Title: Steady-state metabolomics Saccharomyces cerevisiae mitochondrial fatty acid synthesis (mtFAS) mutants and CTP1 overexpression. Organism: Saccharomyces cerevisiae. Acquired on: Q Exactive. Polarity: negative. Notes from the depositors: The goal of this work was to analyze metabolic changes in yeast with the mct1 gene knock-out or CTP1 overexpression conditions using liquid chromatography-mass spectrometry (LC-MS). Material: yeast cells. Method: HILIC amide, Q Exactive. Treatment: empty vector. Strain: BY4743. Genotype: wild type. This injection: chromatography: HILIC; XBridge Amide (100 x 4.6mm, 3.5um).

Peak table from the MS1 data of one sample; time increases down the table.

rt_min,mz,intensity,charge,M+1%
1.79,220.147,3.8e6,-,-
1.80,172.080,6.9e6,-,-
1.80,164.084,5.8e6,-,-
1.80,331.228,4.7e6,1,23
1.80,74.991,2.4e7,-,-
1.80,298.046,1.8e7,-,-
1.80,314.077,1.6e7,-,-
1.80,299.044,1.5e7,1,10
1.80,221.155,1.4e7,1,17
1.80,92.022,1.0e7,1,11
1.81,225.089,1.1e7,-,-
1.81,183.068,1.0e7,-,-
1.81,196.063,8.0e6,-,-
1.81,210.079,6.8e6,-,-
1.81,115.031,5.9e6,-,-
1.81,158.073,4.1e6,-,-
1.81,252.100,3.9e6,-,-
1.81,181.052,3.6e6,-,-
1.81,171.068,2.5e7,-,-
1.81,90.010,1.9e7,-,-
1.81,92.026,1.4e7,1,8
1.81,116.026,1.3e7,-,-
1.81,146.036,1.1e7,-,-
1.81,122.036,1.0e7,-,-
1.81,89.015,9.4e6,-,-
1.81,107.025,9.1e6,-,-
1.81,155.037,8.3e6,-,-
1.81,119.025,7.2e6,-,-
1.81,169.052,6.8e6,-,-
1.81,237.089,6.6e6,-,-
1.81,143.037,5.7e6,-,-
1.81,149.047,5.6e6,-,-
1.81,147.031,5.5e6,-,-
1.81,120.021,5.4e6,-,-
1.81,158.047,5.3e6,-,-
1.81,182.047,5.3e6,-,-
1.81,159.031,5.2e6,-,-
1.81,211.074,5.0e6,-,-
1.81,170.047,4.4e6,-,-
1.81,82.030,4.3e6,-,-
1.81,188.058,4.3e6,-,-
1.81,214.074,4.2e6,-,-
1.81,130.046,3.8e6,-,-
1.82,301.166,1.1e7,1,12
1.82,279.233,9.2e6,1,23
1.82,248.080,8.6e6,2,30
1.82,359.047,5.4e6,-,-
1.82,227.005,4.1e6,-,-
1.83,449.061,8.7e6,1,29
1.83,211.134,4.7e6,-,-
1.83,371.066,4.0e6,1,33
1.83,91.030,1.8e7,-,-
1.84,507.031,1.1e7,1,44
1.84,417.322,1.0e7,1,23
1.84,341.270,8.3e6,-,-
1.84,267.196,6.8e6,1,31
1.84,628.469,6.5e6,1,42
1.84,340.228,4.7e6,1,38
1.85,285.207,7.7e6,-,-
1.85,283.191,6.1e6,-,-
1.85,611.525,4.2e6,-,-
1.85,150.067,6.7e6,-,-
1.85,318.255,5.5e6,-,-
1.85,170.047,5.4e6,-,-
1.86,300.025,1.5e7,-,-
1.86,240.064,8.8e6,-,-
1.86,241.217,8.5e6,1,16
1.86,435.009,3.8e6,-,-
1.86,199.007,1.0e7,-,-
1.86,387.024,7.0e6,-,-
1.86,108.021,4.0e6,-,-
1.87,433.155,2.0e7,1,21
1.87,385.178,1.7e7,1,21
1.87,513.122,1.4e7,1,43
1.87,499.364,5.8e6,-,-
1.87,613.338,4.4e6,-,-
1.87,653.301,4.3e6,-,-
1.87,242.056,3.8e6,-,-
1.87,74.160,3.6e6,-,-
1.87,415.203,3.8e6,-,-
1.88,239.202,5.7e6,1,20
1.88,301.023,9.2e6,-,-
1.88,110.958,8.2e6,-,-
1.88,450.177,7.2e6,-,-
1.88,357.014,6.9e6,-,-
1.88,290.070,4.2e6,-,-
1.89,116.929,1.1e7,-,-
1.89,641.406,1.6e7,1,38
1.89,457.206,1.5e7,1,15
1.89,279.124,5.4e6,-,-
1.89,335.654,4.7e6,-,-
1.89,431.301,3.6e6,-,-
1.90,433.012,1.4e7,1,38
1.90,298.247,1.8e7,1,12
1.90,272.231,4.6e6,-,-
1.90,278.184,8.5e6,1,12
1.90,213.186,5.7e6,-,-
1.91,335.152,7.2e6,-,-
1.91,271.228,1.7e7,-,-
1.91,227.029,7.3e6,-,-
1.92,613.375,2.3e7,1,47
1.92,449.174,2.1e7,-,-
1.92,421.155,1.8e7,1,23
1.92,513.122,1.6e7,1,45
1.92,460.206,1.4e7,1,18
1.92,429.190,1.2e7,1,20
1.92,549.076,9.2e6,-,-
1.92,432.288,7.4e6,-,-
1.92,379.216,7.3e6,-,-
1.92,261.016,6.7e6,-,-
1.92,451.170,6.3e6,1,28
1.92,165.056,5.2e6,-,-
1.92,352.188,4.5e6,-,-
1.92,577.351,4.3e6,1,34
1.92,448.174,4.2e6,-,-
1.92,671.312,4.1e6,1,62
1.92,547.060,4.1e6,-,-
1.92,431.184,1.7e7,1,17
1.92,225.062,1.5e7,-,-
1.92,295.228,1.1e7,1,21
1.92,331.016,8.8e6,1,23
1.92,433.317,4.2e6,1,31
1.94,355.168,1.0e7,1,18
1.94,284.223,8.1e6,-,-
1.94,585.357,3.9e6,-,-
1.94,549.076,1.7e7,1,28
1.94,513.122,1.2e7,-,-
1.94,89.015,7.1e6,-,-
1.94,108.021,5.3e6,-,-
1.94,107.039,4.4e6,-,-
1.96,403.189,2.1e7,1,22
1.96,243.196,2.0e7,-,-
1.96,221.155,1.5e7,1,14
1.96,187.134,9.8e6,-,-
1.96,234.001,9.7e6,-,-
1.96,226.007,8.4e6,-,-
1.96,185.155,8.1e6,1,19
1.96,134.895,7.5e6,-,-
1.96,446.204,7.0e6,-,-
1.96,284.974,6.4e6,-,-
1.96,150.009,5.3e6,-,-
1.96,135.046,4.5e6,-,-
1.96,129.056,1.5e7,-,-
1.96,358.993,1.2e7,-,-
1.96,227.005,6.2e6,-,-
1.97,343.285,6.5e6,1,26
1.97,326.093,6.4e6,1,31
1.97,90.010,1.9e7,-,-
1.97,159.068,1.6e7,-,-
1.97,147.068,1.3e7,-,-
1.97,122.036,1.3e7,-,-
1.97,89.015,1.1e7,-,-
1.97,155.037,9.0e6,-,-
1.97,136.052,9.0e6,-,-
1.97,150.067,8.1e6,-,-
1.97,93.010,8.1e6,-,-
1.97,143.037,6.2e6,-,-
1.97,147.032,5.9e6,-,-
1.97,159.031,5.7e6,-,-
1.97,211.074,5.6e6,-,-
1.97,141.021,5.5e6,-,-
1.97,214.074,5.2e6,-,-
1.97,82.030,5.1e6,-,-
1.97,117.021,4.9e6,-,-
1.97,174.079,3.9e6,-,-
1.97,181.052,3.7e6,-,-
1.98,395.244,1.6e7,1,27
1.98,173.118,1.2e7,1,12
1.98,223.061,9.5e6,1,15
1.98,215.165,6.9e6,1,14
1.98,158.061,6.5e6,-,-
1.98,301.266,4.0e6,-,-
1.99,134.895,2.2e7,-,-
1.99,234.001,7.7e6,-,-
1.99,124.992,7.6e6,-,-
1.99,199.007,5.6e6,-,-
1.99,126.905,5.4e6,-,-
1.99,99.020,3.9e6,-,-
1.99,135.971,3.7e6,-,-
2.00,585.343,1.5e7,1,39
2.00,441.337,8.2e6,1,32
2.00,256.192,5.9e6,-,-
2.00,179.072,3.7e6,-,-
2.01,121.030,6.4e6,-,-
2.01,196.098,5.2e6,-,-
2.01,285.243,3.7e6,-,-
2.01,159.068,1.8e7,-,-
2.01,172.063,1.6e7,-,-
2.01,183.068,8.7e6,-,-
2.01,196.063,7.7e6,-,-
2.01,187.063,7.0e6,-,-
2.01,119.025,6.6e6,-,-
2.01,149.047,6.5e6,-,-
2.01,160.052,5.6e6,-,-
2.01,159.031,5.0e6,-,-
2.02,150.056,6.9e6,-,-
2.02,172.044,5.2e6,-,-
2.02,213.067,4.9e6,-,-
2.02,629.169,4.6e6,1,31
2.02,134.895,9.8e6,-,-
